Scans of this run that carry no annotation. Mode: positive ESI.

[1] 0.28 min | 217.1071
155.070 999
173.081 770
111.044 721
217.107 591
95.086 424
81.070 327
141.091 288
159.102 250
183.102 248
55.055 209
137.096 197
93.070 186
135.080 182
97.065 181
138.055 181
127.075 177
83.049 176
80.948 176
155.107 160
199.096 156
201.112 154
121.101 146
109.101 142
111.081 133
129.055 129
67.055 127
85.065 127
181.123 127
139.076 121
123.080 121
101.060 119
181.086 117
176.972 115
125.096 114
121.065 113
107.086 113

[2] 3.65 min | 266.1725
266.173 999
123.081 64
59.050 58
207.136 58
98.984 55
80.948 50
87.044 48
159.117 42
231.138 41
147.117 39
152.909 37
82.094 36
88.973 35
70.089 30

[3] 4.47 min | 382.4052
382.405 999
137.057 183
121.063 110
253.105 108
123.042 82
349.788 81
89.060 80
193.915 76
273.841 74
97.065 71
280.975 70
134.933 68
120.019 66
56.056 60
56.955 55
53.900 53
54.028 52

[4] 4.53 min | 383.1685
121.063 999
123.042 895
137.057 805
74.060 488
161.796 426
109.101 417
225.221 385
69.070 354
80.948 343
340.278 312
135.078 309
189.811 301
98.077 295
74.109 288
57.070 282
141.058 278
130.052 263
56.968 261
65.983 251

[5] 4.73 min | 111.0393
82.065 999
88.004 666
69.045 628
83.060 566
89.002 494
98.007 460
97.010 458
86.993 373
87.004 354
97.980 326
100.024 317
84.081 310
70.065 298
83.049 286
105.003 269

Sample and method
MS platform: Q Exactive
Run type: blank
Method: no injection blank
